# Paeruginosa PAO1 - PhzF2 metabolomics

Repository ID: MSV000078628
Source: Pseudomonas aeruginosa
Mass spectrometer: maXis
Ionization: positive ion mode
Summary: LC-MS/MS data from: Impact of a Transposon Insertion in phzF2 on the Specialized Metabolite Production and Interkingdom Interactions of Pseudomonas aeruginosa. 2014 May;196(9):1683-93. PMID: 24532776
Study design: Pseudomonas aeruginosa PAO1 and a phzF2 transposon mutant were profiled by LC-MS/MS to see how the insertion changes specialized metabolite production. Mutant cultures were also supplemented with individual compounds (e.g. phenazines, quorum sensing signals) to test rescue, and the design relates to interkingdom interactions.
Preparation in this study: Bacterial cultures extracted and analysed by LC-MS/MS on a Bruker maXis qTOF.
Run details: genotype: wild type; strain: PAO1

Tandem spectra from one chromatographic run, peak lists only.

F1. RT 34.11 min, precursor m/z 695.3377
{"peak_list": {"138.0857": 6,"186.0815": 6,"199.1324": 7,"251.0499": 11,"267.2704": 5,"283.0174": 6,"295.3041": 6,"309.2979": 6,"355.0829": 6,"369.3491": 6,"385.2336": 4,"425.8976": 6,"524.2779": 6,"524.9382": 6,"525.2272": 100,"526.2354": 34,"527.2347": 9,"543.2360": 6}}

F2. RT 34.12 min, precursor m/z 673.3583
{"peak_list": {"211.1304": 11,"315.1060": 46,"316.1096": 7,"381.2609": 100,"382.2636": 20,"503.2454": 35,"504.2510": 10,"527.3200": 30,"528.3226": 9}}

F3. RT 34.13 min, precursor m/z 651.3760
{"peak_list": {"99.0418": 8,"111.0447": 21,"129.0547": 66,"135.1180": 8,"147.0644": 38,"153.0553": 35,"153.1273": 100,"159.0627": 8,"171.0639": 13,"171.1382": 80,"172.1430": 9,"183.0625": 9,"189.1484": 17,"201.0767": 16,"231.0895": 9,"239.0907": 57,"240.0954": 13,"257.1014": 28,"275.1112": 19,"293.1243": 36,"294.1277": 8,"341.2697": 8}}

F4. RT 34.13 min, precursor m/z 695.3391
{"peak_list": {"139.0524": 6,"168.0580": 5,"169.0648": 5,"251.0518": 5,"252.0455": 5,"255.2344": 5,"295.2836": 7,"300.9035": 6,"333.1134": 5,"437.2987": 7,"525.2290": 100,"526.2287": 22,"527.2393": 10,"543.2396": 5}}

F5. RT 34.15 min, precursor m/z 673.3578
{"peak_list": {"138.0577": 4,"211.1300": 6,"315.1064": 49,"316.1122": 7,"357.1873": 5,"381.2613": 100,"382.2638": 15,"503.2478": 31,"504.2546": 15,"527.3196": 24,"528.3230": 10,"670.4285": 4}}

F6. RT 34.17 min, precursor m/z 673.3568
{"peak_list": {"154.1342": 4,"171.1397": 4,"200.9538": 9,"211.1345": 10,"249.1842": 4,"259.9160": 4,"264.2664": 7,"315.1043": 45,"316.1099": 6,"317.1146": 6,"333.1097": 6,"381.2628": 100,"382.2655": 15,"503.2445": 40,"504.2499": 10,"527.3181": 22,"528.3268": 9,"671.4111": 5}}

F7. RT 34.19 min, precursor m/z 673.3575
{"peak_list": {"110.0222": 15,"129.9843": 31,"138.0544": 22,"144.0701": 17,"168.0652": 28,"211.1304": 11,"226.9500": 25,"264.2650": 27,"282.2955": 16,"315.1063": 65,"316.1133": 22,"351.2306": 16,"381.2642": 100,"382.2581": 68,"503.2567": 28,"504.2568": 44,"527.3187": 42,"528.3390": 26,"529.3414": 15,"570.3254": 16,"670.4273": 11,"671.4362": 10}}

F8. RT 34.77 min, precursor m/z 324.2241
{"peak_list": {"159.0687": 51,"160.0769": 16,"172.0743": 61,"173.0782": 15,"183.0665": 26,"184.0726": 87,"185.0794": 42,"186.0915": 22,"187.1002": 11,"198.0925": 100,"199.1000": 41,"210.0965": 15,"211.0945": 10,"212.1075": 19,"224.1224": 18,"225.1165": 17,"226.1259": 14,"252.1434": 17,"254.1492": 33}}

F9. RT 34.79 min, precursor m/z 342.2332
{"peak_list": {"158.0599": 11,"159.0682": 100,"160.0734": 10,"162.0541": 23,"172.0758": 53,"173.0809": 11,"174.0584": 7,"175.0631": 16,"176.0685": 16,"184.0757": 9,"186.0933": 10,"198.0914": 15,"200.1101": 20,"201.1111": 9,"212.1056": 20,"214.1197": 10,"228.1410": 9,"244.1313": 16,"254.1521": 13,"272.1618": 10,"324.2326": 35,"325.2378": 9}}

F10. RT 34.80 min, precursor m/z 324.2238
{"peak_list": {"95.0829": 19,"138.0132": 12,"159.0693": 100,"159.9658": 11,"160.0769": 55,"165.1680": 11,"169.0777": 13,"172.0740": 64,"173.0832": 29,"182.0968": 13,"183.0624": 14,"184.0750": 75,"185.0847": 73,"186.0944": 35,"197.0837": 11,"198.0912": 80,"199.0969": 24,"210.9241": 14,"224.1075": 11,"225.1145": 20,"240.1370": 13,"241.7419": 15}}

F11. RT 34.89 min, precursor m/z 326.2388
{"peak_list": {"159.0682": 45,"160.0727": 17,"172.0760": 100,"173.0822": 21,"183.0706": 4,"184.0767": 17,"185.0828": 9,"186.0894": 11,"198.0919": 21,"199.0994": 11,"200.1081": 11,"212.1100": 9,"224.1093": 6,"324.2322": 30}}

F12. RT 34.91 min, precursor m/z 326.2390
{"peak_list": {"118.0666": 7,"123.1169": 7,"158.0573": 6,"159.0683": 53,"160.0721": 10,"172.0758": 100,"173.0820": 28,"184.0723": 9,"185.0814": 10,"186.0903": 20,"198.0919": 13,"199.0970": 5,"200.1051": 7,"201.1126": 5,"211.0966": 4,"212.1068": 8,"226.1200": 8,"228.1365": 5,"242.1586": 4,"243.1692": 4,"256.1660": 6,"324.2338": 14}}

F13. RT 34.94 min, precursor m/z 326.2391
{"peak_list": {"159.0682": 35,"160.0728": 15,"172.0771": 100,"173.0826": 29,"184.0772": 5,"185.0837": 6,"186.0921": 10,"198.0918": 9,"200.1069": 6,"212.1060": 5,"214.1265": 6,"284.2364": 5,"324.2344": 10}}

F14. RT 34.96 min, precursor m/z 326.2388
{"peak_list": {"120.0433": 6,"121.1000": 5,"130.0607": 10,"159.0680": 47,"160.0768": 13,"162.0551": 6,"172.0765": 100,"173.0823": 37,"174.0865": 14,"184.0772": 11,"185.0833": 5,"185.1336": 5,"186.0953": 11,"198.0916": 15,"199.8741": 6,"200.1078": 6,"210.0878": 6,"212.1071": 7,"214.1228": 6,"285.2500": 5,"319.2704": 5,"324.2272": 7}}

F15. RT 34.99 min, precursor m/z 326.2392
{"peak_list": {"159.0685": 58,"160.0791": 10,"160.1118": 12,"172.0765": 100,"173.0798": 22,"181.0520": 10,"185.0848": 23,"186.0930": 21,"200.1127": 10,"202.1171": 9,"214.1265": 18,"238.1293": 11,"240.1433": 13,"255.1647": 10,"284.1972": 11,"324.2268": 8}}

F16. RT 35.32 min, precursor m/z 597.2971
{"peak_list": {"195.0013": 87,"226.9476": 87,"228.2042": 100,"245.9056": 91,"264.9280": 83,"272.2240": 87,"339.2990": 57,"367.1019": 96,"425.3300": 87,"458.3748": 91}}

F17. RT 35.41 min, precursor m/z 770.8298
{"peak_list": {"104.1055": 4,"146.9842": 5,"158.9659": 5,"184.0737": 100,"185.0740": 9,"226.9509": 12,"294.9383": 9,"362.9287": 11,"430.9106": 5,"711.5340": 4}}

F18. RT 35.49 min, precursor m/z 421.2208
{"peak_list": {"120.9639": 6,"135.0233": 7,"141.0877": 5,"146.9809": 100,"147.9881": 8,"203.0440": 17,"221.0547": 66,"222.0559": 13,"241.1780": 5,"247.0700": 7,"321.1060": 7,"321.1427": 56,"322.1476": 15}}

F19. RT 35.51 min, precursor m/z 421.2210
{"peak_list": {"104.1055": 5,"117.9975": 6,"120.9700": 6,"141.0903": 5,"146.9819": 100,"164.9948": 8,"203.0445": 24,"215.1469": 6,"221.0557": 56,"221.1052": 5,"222.0582": 10,"239.0660": 9,"247.0693": 7,"277.1194": 5,"321.1440": 69,"322.1478": 14,"419.2776": 5}}

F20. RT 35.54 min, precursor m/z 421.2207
{"peak_list": {"120.9687": 7,"141.0880": 22,"146.9822": 100,"147.0086": 4,"147.9818": 8,"164.9949": 7,"203.0450": 26,"221.0552": 52,"222.0601": 9,"247.0723": 6,"321.1458": 77,"322.1489": 26,"342.2665": 4,"412.1246": 5}}

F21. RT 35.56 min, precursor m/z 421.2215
{"peak_list": {"120.9674": 6,"141.0907": 7,"146.9822": 100,"203.0452": 21,"221.0561": 53,"222.0600": 5,"241.1797": 5,"321.1450": 67,"322.1510": 19,"323.1493": 4}}

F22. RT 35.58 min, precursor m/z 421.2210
{"peak_list": {"120.9679": 6,"124.9985": 4,"141.0871": 8,"146.9820": 100,"203.0439": 12,"204.0438": 5,"221.0549": 40,"321.1436": 60,"322.1486": 7,"323.1557": 7}}

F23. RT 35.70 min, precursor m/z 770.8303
{"peak_list": {"158.9642": 10,"184.0735": 100,"226.9510": 17,"294.9392": 9}}

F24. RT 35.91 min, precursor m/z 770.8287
{"peak_list": {"146.9795": 4,"184.0736": 100,"185.0767": 5,"226.9525": 17,"294.9377": 6,"362.9256": 12,"430.9122": 9}}

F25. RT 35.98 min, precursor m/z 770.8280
{"peak_list": {"184.0739": 100,"185.0742": 5,"194.9995": 5,"226.9524": 28,"294.9400": 7,"362.9274": 11,"430.9172": 5,"431.9294": 5,"711.5314": 5}}

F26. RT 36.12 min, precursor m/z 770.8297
{"peak_list": {"135.1156": 7,"158.9653": 7,"173.1586": 8,"177.1136": 7,"184.0744": 100,"184.1147": 7,"185.0723": 6,"226.9532": 18,"264.2712": 6,"294.9389": 21,"362.9242": 26,"363.9305": 14,"430.9154": 32,"431.9169": 8,"498.9068": 19,"509.4326": 6,"566.8914": 19,"567.8865": 6,"629.5494": 6,"630.5655": 4,"634.8605": 12,"768.5668": 5}}

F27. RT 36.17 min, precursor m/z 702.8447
{"peak_list": {"107.0495": 6,"111.1135": 6,"125.0039": 7,"158.9643": 15,"184.0770": 6,"184.2146": 6,"223.0649": 6,"226.9525": 100,"267.2665": 10,"276.2675": 6,"294.9392": 23,"314.2801": 6,"339.2879": 9,"341.2923": 6,"362.9320": 19,"365.2906": 6,"429.3434": 6,"430.9133": 10,"563.5358": 10,"564.5425": 9,"699.3880": 9,"700.3978": 8}}

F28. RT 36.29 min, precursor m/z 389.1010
{"peak_list": {"149.0232": 14,"149.0451": 29,"150.0439": 5,"151.0273": 6,"167.0578": 11,"207.0323": 40,"208.0351": 17,"210.0327": 8,"223.0645": 50,"224.0641": 12,"225.0434": 100,"226.0451": 20,"227.0414": 12,"265.0168": 7,"267.0008": 7,"281.0509": 23,"282.0507": 5,"283.0323": 7,"285.0077": 12,"299.0634": 38,"300.0602": 10,"301.0617": 10}}

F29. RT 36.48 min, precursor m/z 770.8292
{"peak_list": {"184.0735": 100,"185.0774": 7,"226.9509": 24,"362.9238": 10,"430.9195": 7}}

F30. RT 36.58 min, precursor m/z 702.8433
{"peak_list": {"127.1527": 7,"133.0871": 6,"158.9635": 31,"169.1967": 6,"225.0611": 8,"226.9522": 100,"270.9885": 6,"283.1579": 6,"294.9384": 34,"297.1042": 9,"299.0713": 8,"309.3154": 8,"355.0659": 13,"362.9274": 17,"372.1095": 8,"429.0977": 10,"430.9204": 18,"431.0880": 7,"498.9008": 11,"563.5359": 9,"564.5347": 11,"699.4120": 7}}

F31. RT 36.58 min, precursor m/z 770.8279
{"peak_list": {"158.9664": 7,"184.0741": 100,"185.0784": 5,"226.9524": 23,"294.9420": 12,"362.9271": 17,"363.9251": 7,"430.9125": 8,"711.5220": 6}}

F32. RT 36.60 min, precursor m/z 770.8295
{"peak_list": {"158.9652": 5,"164.0119": 5,"184.0737": 100,"185.0762": 8,"226.9510": 33,"294.9387": 15,"362.9279": 12,"430.9142": 11,"498.9007": 4}}

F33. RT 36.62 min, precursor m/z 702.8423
{"peak_list": {"107.0865": 5,"158.9646": 12,"186.0733": 6,"223.0677": 10,"226.8723": 5,"226.9521": 100,"227.9541": 10,"228.9565": 6,"285.0514": 7,"294.9433": 23,"313.2748": 7,"339.2967": 7,"355.0700": 7,"362.9261": 13,"372.1171": 6,"430.0827": 7,"430.9154": 14,"492.5962": 6,"498.8961": 7,"545.3141": 6,"561.5219": 7,"563.5347": 18}}

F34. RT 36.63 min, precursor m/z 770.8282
{"peak_list": {"158.9656": 5,"184.0741": 100,"185.0763": 12,"226.9514": 34,"227.9535": 7,"294.9431": 9,"362.9254": 21,"363.9312": 5,"430.9110": 8,"431.9056": 6,"566.8842": 4,"712.5233": 7}}

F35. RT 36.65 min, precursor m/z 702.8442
{"peak_list": {"117.9327": 7,"158.9646": 17,"222.9631": 6,"223.0596": 11,"226.9517": 100,"294.9409": 26,"297.0824": 9,"299.0651": 7,"308.2953": 6,"343.0211": 6,"355.0717": 15,"356.0713": 16,"357.0698": 5,"362.9245": 16,"430.9219": 7,"432.8693": 5,"499.5185": 6,"517.3957": 8,"563.5433": 9,"564.5330": 7,"567.1860": 5,"593.2689": 5}}

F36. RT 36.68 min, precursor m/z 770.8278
{"peak_list": {"184.0740": 100,"185.0745": 7,"226.9526": 28,"294.9386": 9,"362.9264": 10,"430.9172": 7,"711.5223": 6,"712.5359": 5}}

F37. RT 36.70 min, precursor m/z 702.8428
{"peak_list": {"158.9629": 27,"183.0695": 7,"221.0876": 8,"223.0608": 11,"226.9523": 100,"268.1190": 7,"285.0114": 9,"294.9443": 14,"297.0861": 7,"299.0641": 14,"300.0557": 8,"311.2585": 8,"339.2900": 8,"356.0702": 9,"359.0307": 10,"362.9279": 22,"397.2650": 7,"430.9134": 11,"446.1249": 8,"517.3896": 7,"563.5322": 15,"564.5387": 10}}

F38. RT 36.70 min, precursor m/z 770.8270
{"peak_list": {"158.9652": 5,"184.0734": 100,"185.0774": 6,"226.9519": 23,"294.9412": 12,"362.9265": 14,"430.9116": 12}}

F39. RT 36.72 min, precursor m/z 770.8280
{"peak_list": {"158.9624": 5,"184.0733": 100,"185.0774": 7,"226.9510": 16,"294.9376": 5,"362.9243": 11,"430.9156": 8}}

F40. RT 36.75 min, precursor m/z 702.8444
{"peak_list": {"111.1176": 6,"123.1168": 7,"141.1658": 11,"158.9665": 19,"226.9518": 100,"227.9565": 16,"264.9374": 6,"281.0370": 7,"285.0110": 9,"294.9400": 34,"297.0824": 12,"298.0850": 10,"355.0712": 15,"362.9267": 26,"364.9331": 7,"371.1010": 9,"429.0804": 8,"430.0808": 10,"430.9138": 8,"561.5781": 7,"563.5389": 8,"564.5298": 8}}

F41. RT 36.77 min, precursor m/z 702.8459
{"peak_list": {"111.1155": 13,"158.9645": 24,"223.0623": 14,"223.0994": 8,"225.2646": 6,"226.9525": 100,"227.9598": 7,"286.0143": 6,"287.9998": 7,"294.9414": 16,"300.0647": 6,"313.2724": 6,"339.2842": 9,"355.0735": 27,"357.0732": 9,"362.9266": 29,"371.1025": 10,"429.0790": 10,"430.0889": 9,"430.9121": 7,"563.5416": 11,"699.3710": 6}}

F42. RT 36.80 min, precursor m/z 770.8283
{"peak_list": {"184.0738": 100,"226.9518": 35,"294.9385": 9,"362.9271": 10,"430.9153": 7,"711.5209": 5}}

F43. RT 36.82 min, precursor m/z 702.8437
{"peak_list": {"97.1022": 7,"158.9648": 12,"159.1019": 6,"207.0408": 6,"207.9975": 7,"226.9518": 100,"237.1452": 6,"239.2351": 6,"286.0159": 9,"294.9369": 19,"297.0817": 13,"299.0639": 7,"339.2851": 9,"342.0220": 6,"355.0721": 22,"359.0282": 7,"362.9308": 19,"373.0999": 6,"429.0860": 8,"563.5441": 12,"699.3978": 12,"700.3889": 8}}

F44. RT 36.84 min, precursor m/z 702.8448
{"peak_list": {"158.9642": 15,"166.1303": 6,"225.0526": 8,"226.9515": 100,"281.0527": 7,"285.0156": 7,"294.9382": 31,"299.0595": 6,"341.0096": 5,"355.0720": 13,"356.0759": 11,"359.0291": 13,"362.9292": 17,"371.1009": 10,"429.0886": 10,"430.9133": 17,"445.1007": 6,"553.3373": 8,"561.3856": 6,"563.5333": 12,"564.5588": 6,"700.3920": 8}}

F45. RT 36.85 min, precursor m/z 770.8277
{"peak_list": {"146.9828": 6,"158.9642": 6,"184.0737": 100,"226.9525": 23,"294.9387": 9,"362.9259": 14,"430.9104": 10}}

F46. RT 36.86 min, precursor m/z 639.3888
{"peak_list": {"111.0443": 50,"121.0166": 50,"122.9448": 61,"138.0529": 53,"139.0265": 55,"153.0011": 50,"171.0093": 53,"225.1176": 61,"226.9549": 92,"227.9577": 100,"242.9257": 50,"255.2389": 71,"282.2750": 53,"283.2614": 34,"294.9400": 37,"311.2918": 47,"371.1815": 50,"378.9077": 89,"380.9525": 55,"397.2724": 63,"421.2289": 47,"637.1061": 45}}

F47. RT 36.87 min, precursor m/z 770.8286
{"peak_list": {"184.0735": 100,"226.9518": 32,"294.9376": 6,"362.9277": 14,"711.5322": 7,"712.5287": 6}}

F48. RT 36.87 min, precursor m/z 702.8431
{"peak_list": {"90.9744": 12,"158.9657": 30,"223.0661": 19,"224.0597": 8,"226.9520": 100,"294.9421": 27,"299.0646": 12,"300.0665": 10,"313.2760": 10,"320.8741": 8,"339.2841": 13,"340.2935": 8,"355.0731": 26,"356.0716": 23,"357.0697": 15,"359.0265": 10,"362.9260": 13,"371.1074": 12,"373.0976": 8,"374.0949": 8,"429.0879": 8,"554.3544": 8}}

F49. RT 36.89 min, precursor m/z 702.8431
{"peak_list": {"149.0442": 5,"158.9647": 18,"223.0641": 20,"226.9518": 100,"257.0576": 5,"281.0465": 8,"294.9388": 14,"299.0628": 8,"300.0667": 9,"302.0700": 5,"307.3005": 8,"355.0696": 30,"356.0713": 10,"357.0632": 6,"359.0281": 7,"362.9279": 25,"429.0888": 9,"431.0868": 7,"563.5387": 10,"564.5424": 6,"565.5334": 5,"700.3798": 6}}

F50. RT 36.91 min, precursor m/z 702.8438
{"peak_list": {"158.9643": 34,"223.0638": 15,"224.0687": 8,"226.9509": 100,"226.9891": 6,"227.9586": 9,"239.0995": 8,"281.0489": 8,"294.9411": 13,"297.0853": 8,"299.0652": 16,"300.0622": 7,"355.0727": 19,"362.9279": 24,"371.1057": 9,"372.0996": 12,"429.0872": 12,"430.9101": 12,"521.4116": 9,"563.5378": 8,"564.5342": 8,"699.3854": 10}}

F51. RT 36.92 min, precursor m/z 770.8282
{"peak_list": {"164.0096": 4,"184.0737": 100,"226.9513": 23,"294.9409": 11,"362.9262": 9,"430.9124": 9,"711.5270": 5}}

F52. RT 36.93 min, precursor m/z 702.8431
{"peak_list": {"111.1164": 5,"158.9633": 20,"184.0716": 7,"207.9905": 5,"216.9120": 6,"225.2520": 7,"226.9528": 100,"228.9677": 5,"294.9412": 14,"299.0647": 11,"300.0626": 6,"355.0746": 20,"356.0764": 10,"362.9264": 13,"371.1013": 12,"372.0902": 6,"373.0967": 7,"429.0899": 9,"431.0961": 5,"445.1104": 6,"563.5387": 9,"700.3887": 8}}

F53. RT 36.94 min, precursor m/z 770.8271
{"peak_list": {"124.9993": 4,"146.9807": 4,"184.0740": 100,"226.9525": 26,"294.9388": 9,"362.9273": 15,"430.9142": 7,"498.9007": 5}}

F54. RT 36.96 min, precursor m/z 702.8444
{"peak_list": {"158.9643": 26,"167.0527": 12,"201.1323": 6,"223.0634": 22,"225.0423": 6,"226.9516": 100,"286.0325": 7,"294.9392": 25,"298.0852": 7,"299.0619": 7,"341.0153": 7,"355.0706": 25,"357.0712": 8,"359.0306": 11,"362.9258": 14,"371.1023": 15,"372.1045": 12,"429.0905": 8,"430.9214": 7,"521.4154": 7,"563.5398": 14,"564.5431": 7}}

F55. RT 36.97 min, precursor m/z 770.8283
{"peak_list": {"184.0735": 100,"185.0765": 6,"226.9523": 36,"294.9397": 9,"362.9287": 13,"430.9153": 11,"431.9330": 4,"711.5308": 5}}

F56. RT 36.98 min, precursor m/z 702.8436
{"peak_list": {"158.9656": 17,"167.0593": 6,"223.0620": 18,"224.0659": 8,"226.9520": 100,"281.0493": 7,"282.0538": 8,"294.9411": 20,"299.0613": 8,"300.0576": 8,"301.0577": 7,"342.0175": 9,"355.0683": 40,"356.0737": 7,"357.0680": 7,"358.0756": 8,"359.0326": 12,"362.9270": 27,"371.1018": 14,"429.0910": 9,"431.0849": 8,"563.5410": 16}}

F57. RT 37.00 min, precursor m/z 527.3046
{"peak_list": {"133.0825": 4,"134.0569": 4,"160.9759": 5,"169.0466": 21,"187.0605": 5,"211.1300": 63,"212.1333": 11,"233.1174": 5,"267.2730": 4,"357.1882": 65,"358.1917": 12,"359.1979": 5,"381.2605": 100,"382.2641": 17,"383.2643": 4,"460.2966": 4,"487.4288": 4}}

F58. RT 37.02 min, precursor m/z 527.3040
{"peak_list": {"169.0477": 11,"187.0590": 15,"211.1314": 59,"212.1356": 12,"357.1897": 83,"358.1919": 20,"381.2613": 100,"382.2651": 26,"383.2690": 5}}

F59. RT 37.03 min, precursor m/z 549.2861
{"peak_list": {"215.1077": 5,"233.1128": 7,"345.2357": 4,"379.1715": 100,"380.1711": 27,"381.1710": 6,"481.2458": 5}}

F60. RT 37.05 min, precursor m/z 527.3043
{"peak_list": {"169.0464": 17,"187.0589": 14,"193.1183": 4,"211.1312": 87,"212.1337": 9,"357.1894": 94,"358.1924": 20,"359.1949": 4,"381.2626": 100,"382.2650": 21}}
